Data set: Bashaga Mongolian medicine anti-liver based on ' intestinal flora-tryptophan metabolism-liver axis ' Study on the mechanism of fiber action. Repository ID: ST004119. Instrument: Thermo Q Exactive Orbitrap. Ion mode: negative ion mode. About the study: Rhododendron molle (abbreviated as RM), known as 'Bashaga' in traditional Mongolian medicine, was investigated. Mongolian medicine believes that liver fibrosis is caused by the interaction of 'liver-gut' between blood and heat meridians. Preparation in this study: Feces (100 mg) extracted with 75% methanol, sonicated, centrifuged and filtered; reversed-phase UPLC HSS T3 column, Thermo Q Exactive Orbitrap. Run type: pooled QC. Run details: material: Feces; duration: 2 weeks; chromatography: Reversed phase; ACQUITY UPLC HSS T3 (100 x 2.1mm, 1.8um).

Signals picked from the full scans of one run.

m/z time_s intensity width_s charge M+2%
213.883 118 4.4e4 26 - -
240.936 118 3.7e4 9 - -
264.002 118 3.6e4 13 - -
303.005 118 3.5e4 13 - -
294.974 118 3.4e4 9 - -
229.046 118 3.4e4 11 - -
276.913 118 3.3e4 9 - -
217.996 118 3.1e4 10 - -
128.071 118 3.1e4 21 - -
378.929 118 3.1e4 13 - -
187.904 118 2.7e4 40 - -
286.919 118 2.3e4 9 - -
182.045 120 4.0e4 19 - -
112.998 120 3.9e4 57 - -
217.854 123 4.8e4 44 - -
423.023 123 3.5e4 34 - -
323.029 123 3.4e4 30 - -
170.045 123 2.7e4 21 - -
195.029 123 2.6e4 10 - -
188.002 124 5.3e5 8 - -
101.023 124 3.5e5 10 - -
665.215 124 3.1e5 12 1 -
233.972 124 3.0e5 8 - -
184.072 124 2.5e5 10 - -
139.050 124 2.4e5 10 - -
224.023 124 2.3e5 10 - -
459.136 124 2.2e5 10 1 -
231.098 124 2.1e5 10 - -
140.082 124 2.1e5 10 - -
209.012 124 2.1e5 10 - -
519.157 124 2.0e5 19 1 -
476.126 124 1.9e5 10 - -
200.949 124 1.8e5 10 - -
244.939 124 1.8e5 10 - -
473.151 124 1.7e5 12 - -
244.046 124 1.6e5 15 - -
208.028 124 1.6e5 10 - -
728.210 124 1.4e5 10 1 -
197.042 124 1.4e5 8 - -
158.045 124 1.3e5 10 - -
711.220 124 1.3e5 15 1 -
242.078 124 1.3e5 12 - -
222.991 124 1.2e5 10 - -
306.113 124 1.1e5 6 - -
204.087 124 1.1e5 12 - -
458.061 124 1.0e5 12 - -
827.267 124 1.0e5 10 1 -
499.040 124 1.0e5 8 - -
163.006 124 1.0e5 8 - -
281.088 124 9.8e4 12 - -
462.110 124 9.7e4 15 - -
314.055 124 9.7e4 8 - -
649.183 124 9.5e4 8 - -
165.022 124 9.3e4 8 - -
261.929 124 9.2e4 12 - -
266.071 124 9.1e4 10 - -
200.997 124 8.9e4 8 - -
721.204 124 8.7e4 15 - -
371.120 124 8.7e4 12 - -
254.071 124 8.5e4 8 - -
269.879 124 8.3e4 8 - -
178.017 124 8.1e4 8 - -
283.998 124 8.0e4 10 - -
306.050 124 7.0e4 12 - -
388.110 124 6.9e4 10 - -
264.145 124 6.9e4 8 - -
333.131 124 6.8e4 15 - -
132.899 124 6.5e4 42 - -
261.942 124 6.4e4 12 - -
591.087 124 6.4e4 10 - -
285.942 124 6.4e4 10 - -
387.985 124 6.1e4 8 - -
234.007 124 5.8e4 15 - -
509.128 124 5.7e4 10 - -
116.034 124 5.7e4 10 - -
124.006 124 5.7e4 8 - -
171.077 124 5.7e4 8 - -
783.150 124 5.6e4 17 - -
228.967 124 5.5e4 12 - -
268.050 124 5.3e4 6 - -
278.125 124 5.2e4 8 - -
489.146 124 5.2e4 8 - -
450.035 124 5.1e4 21 - -
233.012 124 5.1e4 12 - -
250.998 124 5.0e4 8 - -
158.081 124 4.7e4 10 - -
621.188 124 4.5e4 25 - -
166.995 124 4.5e4 12 - -
151.006 124 4.2e4 8 - -
223.082 124 4.1e4 10 - -
215.067 124 4.0e4 19 - -
401.131 124 4.0e4 21 - -
333.095 124 4.0e4 6 - -
318.131 124 3.9e4 15 - -
317.099 124 3.8e4 8 - -
643.172 124 3.5e4 8 - -
228.936 124 3.4e4 8 - -
531.066 124 3.4e4 8 - -
315.862 124 3.4e4 12 - -
237.007 124 3.3e4 8 - -
403.021 124 3.0e4 19 - -
378.105 124 3.0e4 8 - -
603.086 124 2.9e4 10 - -
335.146 124 2.4e4 23 - -
150.041 126 4.5e5 8 - -
149.045 126 3.8e5 10 - -
153.030 126 2.7e5 8 - -
251.077 126 2.0e5 10 - -
536.147 126 1.8e5 12 - -
288.120 126 1.8e5 15 - -
187.108 126 1.7e5 10 - -
593.194 126 1.6e5 6 - -
217.119 126 1.6e5 10 - -
603.178 126 1.5e5 12 1 -
228.099 126 1.5e5 12 - -
305.136 126 1.5e5 10 - -
163.060 126 1.4e5 12 - -
309.040 126 1.3e5 10 - -
262.130 126 1.3e5 12 - -
413.130 126 1.3e5 10 - -
305.081 126 1.1e5 10 - -
198.088 126 1.0e5 8 - -
563.183 126 1.0e5 8 - -
287.958 126 9.9e4 6 - -
250.039 126 8.6e4 10 - -
218.103 126 7.9e4 10 - -
174.076 126 7.9e4 10 - -
339.094 126 7.9e4 15 - -
201.088 126 7.6e4 12 - -
262.093 126 7.6e4 15 - -
267.018 126 7.2e4 12 - -
125.023 126 7.2e4 15 - -
357.050 126 7.1e4 10 - -
172.097 126 6.8e4 12 - -
227.023 126 6.6e4 10 - -
163.024 126 6.6e4 8 - -
292.104 126 6.2e4 12 - -
135.043 126 5.8e4 8 - -
263.034 126 5.3e4 10 - -
273.109 126 5.2e4 10 - -
215.115 126 5.1e4 8 - -
325.114 126 5.0e4 15 - -
303.120 126 4.4e4 8 - -
266.034 126 4.3e4 10 - -
118.932 126 4.3e4 71 - -
319.115 126 4.3e4 17 - -
220.072 126 4.2e4 15 - -
239.023 126 4.1e4 8 - -
388.046 126 4.1e4 8 - -
193.071 126 4.0e4 19 - -
219.051 126 3.9e4 10 - -
280.013 126 3.7e4 12 - -
173.092 126 3.5e4 8 - -
359.157 126 3.3e4 8 - -
145.050 126 3.2e4 15 - -
287.125 126 2.8e4 10 - -
231.967 129 4.0e5 8 - -
231.931 129 3.5e5 15 - -
188.949 129 2.5e5 11 - -
173.962 129 2.4e5 8 - -
280.104 129 2.4e5 9 - -
229.952 129 2.0e5 8 - -
155.951 129 1.8e5 8 - -
218.982 129 1.6e5 11 - -
205.028 129 1.5e5 11 - -
187.941 129 1.4e5 61 - -
233.947 129 1.3e5 11 - -
144.958 129 1.1e5 8 - -
320.045 129 8.8e4 8 - -
205.939 129 8.3e4 9 - -
190.071 129 7.8e4 13 - -
259.872 129 7.8e4 11 - -
215.886 129 7.7e4 11 - -
172.946 129 7.1e4 11 - -
361.995 129 7.1e4 11 - -
207.939 129 6.8e4 9 - -
235.972 129 6.5e4 11 - -
178.920 129 6.4e4 11 - -
119.034 129 5.8e4 10 - -
346.056 129 5.6e4 13 - -
172.954 129 5.4e4 12 - -
211.028 129 5.4e4 15 - -
157.011 129 4.9e4 12 - -
174.001 129 4.6e4 9 - -
185.962 129 4.1e4 9 - -
296.089 129 4.0e4 11 - -
250.937 129 3.4e4 9 - -
288.875 129 3.4e4 9 - -
250.093 129 2.2e4 23 - -
148.043 131 2.4e5 9 - -
275.125 131 2.3e5 13 1 -
213.889 131 1.2e5 15 - -
233.953 131 7.4e4 9 - -
615.177 131 6.6e4 13 - -
334.035 131 6.3e4 11 - -
223.937 131 3.4e4 11 - -
137.035 133 3.7e5 11 - -
221.950 133 3.4e5 9 - -
171.910 133 2.0e5 78 - -
175.060 133 1.3e5 11 - -
293.974 133 1.1e5 11 - -
273.966 133 1.0e5 11 - -
267.955 133 8.9e4 10 - -
295.939 133 8.5e4 13 - -
206.012 133 8.0e4 11 - -
511.178 133 7.9e4 11 - -
185.056 133 6.7e4 17 - -
296.081 133 6.5e4 23 - -
310.964 133 5.8e4 9 - -
143.045 133 5.6e4 11 - -
331.916 133 5.5e4 13 - -
250.003 133 4.6e4 17 - -
292.967 133 4.2e4 10 - -
306.976 133 3.9e4 19 - -
284.946 133 3.8e4 9 - -
333.913 133 3.0e4 9 - -
272.089 135 1.7e5 13 - -
240.924 135 1.3e5 9 - -
179.001 135 1.1e5 21 - -
282.866 135 1.0e5 10 - -
284.958 135 9.6e4 9 - -
312.953 135 6.6e4 9 - -
303.936 135 5.4e4 8 - -
149.912 135 4.7e4 10 - -
251.983 135 4.6e4 9 - -
117.918 135 4.5e4 44 - -
213.883 135 3.7e4 8 - -
305.968 135 2.6e4 8 - -
284.863 137 9.2e4 8 - -
292.895 137 3.8e4 8 - -
309.886 137 3.5e4 8 - -
214.859 137 2.6e4 8 - -
211.946 137 2.3e4 8 - -
170.883 137 2.0e4 10 - -
199.804 139 5.2e5 10 - -
161.913 139 3.0e5 17 - -
176.836 139 2.5e5 8 - -
241.899 139 2.4e5 15 - -
178.833 139 2.2e5 10 - -
226.824 139 2.2e5 10 - -
103.919 139 2.2e5 49 - -
261.851 139 1.9e5 15 - -
252.916 139 1.8e5 13 - -
307.856 139 1.7e5 13 - -
195.905 139 1.5e5 13 - -
224.921 139 1.4e5 10 - -
179.936 139 1.2e5 13 - -
201.801 139 1.1e5 10 - -
203.855 139 1.1e5 6 - -
204.863 139 8.7e4 6 - -
218.876 139 7.8e4 8 - -
262.858 139 7.4e4 10 - -
180.830 139 7.1e4 8 - -
225.897 139 6.3e4 13 - -
177.844 139 5.9e4 10 - -
226.083 139 5.5e4 13 - -
159.893 139 4.7e4 51 - -
129.935 139 4.6e4 15 - -
163.913 139 4.6e4 10 - -
163.941 139 4.3e4 44 - -
220.834 139 4.2e4 8 - -
119.906 139 4.1e4 8 - -
213.916 139 4.1e4 10 - -
156.894 139 4.0e4 44 - -
192.928 139 3.6e4 13 - -
219.845 139 3.5e4 10 - -
180.899 139 3.4e4 13 - -
136.909 139 3.2e4 8 - -
180.918 139 2.9e4 10 - -
172.863 139 2.5e4 8 - -
262.851 139 2.2e4 8 - -
147.029 141 4.3e5 10 - -
144.922 141 3.2e5 19 - -
100.932 141 1.7e5 126 - -
352.854 141 1.3e5 10 - -
146.922 141 1.2e5 17 - -
129.018 141 1.1e5 21 - -
145.930 141 1.1e5 19 - -
305.018 141 6.3e4 8 - -
148.918 141 5.1e4 10 - -
233.931 141 4.3e4 13 - -
326.092 143 2.8e5 12 - -
665.215 143 2.8e5 12 - -
399.115 143 2.8e5 14 - -
473.151 143 2.4e5 12 - -
545.173 143 2.3e5 12 - -
681.210 143 2.3e5 14 - -
603.178 143 2.0e5 12 - -
591.178 143 1.9e5 31 - -
723.220 143 1.9e5 14 - -
711.220 143 1.7e5 10 - -
635.204 143 1.5e5 10 - -
608.169 143 1.4e5 8 - -
413.131 143 1.4e5 12 - -
401.130 143 1.4e5 8 - -
735.220 143 1.4e5 10 - -
418.120 143 1.3e5 10 - -
132.922 143 1.3e5 23 - -
187.072 143 9.6e4 10 - -
698.200 143 9.5e4 10 - -
797.255 143 9.3e4 10 - -
663.108 143 5.6e4 6 - -
128.009 143 3.2e4 13 - -
390.014 145 2.3e5 10 - -
243.062 147 4.1e5 10 - -
269.126 147 3.9e5 8 - -
186.040 147 3.8e5 12 - -
361.125 147 2.8e5 10 - -
222.044 147 2.2e5 8 - -
152.022 147 2.2e5 8 - -
320.044 147 1.9e5 18 - -
291.018 147 1.9e5 17 - -
108.019 147 1.6e5 10 - -
347.110 147 1.5e5 8 - -
167.037 147 1.2e5 8 - -
321.049 147 1.1e5 10 - -
531.157 147 1.1e5 10 - -
227.023 147 1.1e5 12 - -
563.184 147 1.0e5 12 - -
246.135 147 9.3e4 10 - -
314.136 147 8.2e4 10 - -
258.110 147 8.2e4 10 - -
242.115 147 7.8e4 14 - -
339.093 147 7.8e4 18 - -
365.066 147 6.1e4 12 - -
172.061 149 4.4e5 14 - -
160.061 149 3.7e5 12 - -
180.066 149 3.4e5 10 - -
355.125 149 3.3e5 12 - -
154.050 149 3.0e5 12 - -
320.099 149 2.9e5 12 - -
251.023 149 2.8e5 12 - -
307.097 149 2.7e5 10 1 -
781.225 149 2.7e5 10 - -
287.982 149 2.7e5 10 - -
281.034 149 2.3e5 10 - -
222.991 149 2.1e5 10 - -
357.050 149 2.0e5 10 - -
234.008 149 2.0e5 12 - -
260.078 149 1.9e5 14 - -
152.034 149 1.8e5 10 - -
170.045 149 1.8e5 23 - -
301.104 149 1.8e5 18 - -
452.141 149 1.8e5 10 - -
216.051 149 1.7e5 12 - -
237.007 149 1.6e5 12 - -
289.141 149 1.6e5 15 - -
224.092 149 1.5e5 10 - -
266.079 149 1.5e5 8 - -
270.110 149 1.5e5 12 - -
282.085 149 1.5e5 8 - -
177.076 149 1.4e5 12 - -
234.098 149 1.3e5 10 - -
333.131 149 1.3e5 8 - -
253.039 149 1.2e5 19 - -
321.029 149 1.1e5 8 - -
231.098 149 1.1e5 12 - -
228.099 149 1.1e5 12 - -
195.033 149 1.0e5 8 - -
323.099 149 1.0e5 8 - -
294.029 149 1.0e5 15 - -
313.141 149 9.3e4 34 - -
296.100 149 9.1e4 10 - -
189.040 149 8.8e4 21 - -
332.147 149 8.7e4 14 - -
284.125 149 8.5e4 14 - -
359.031 149 7.9e4 10 - -
191.055 149 7.9e4 12 - -
383.120 149 7.7e4 10 - -
246.062 149 7.5e4 6 - -
272.126 149 7.1e4 10 - -
221.066 149 6.9e4 14 - -
256.094 149 6.8e4 12 - -
330.131 149 6.7e4 10 - -
259.039 149 5.9e4 8 - -
267.018 149 5.7e4 8 - -
359.158 149 5.6e4 8 - -
347.056 149 3.9e4 8 - -
585.215 152 4.8e5 8 - -
601.163 152 4.8e5 6 - -
273.073 152 4.4e5 8 - -
279.018 152 3.4e5 12 - -
204.087 152 2.8e5 8 - -
364.126 152 2.6e5 8 - -
221.012 152 2.5e5 12 - -
839.230 152 2.4e5 8 - -
677.178 152 2.3e5 8 - -
203.056 152 2.2e5 12 - -
272.078 152 2.1e5 12 - -
218.067 152 2.1e5 10 - -
232.082 152 2.0e5 23 - -
363.112 152 2.0e5 6 - -
216.944 152 2.0e5 8 - -
302.136 152 2.0e5 14 - -
209.012 152 1.9e5 8 - -
210.088 152 1.8e5 10 - -
223.028 152 1.8e5 12 - -
307.049 152 1.7e5 10 - -
305.081 152 1.7e5 15 - -
173.092 152 1.7e5 10 - -
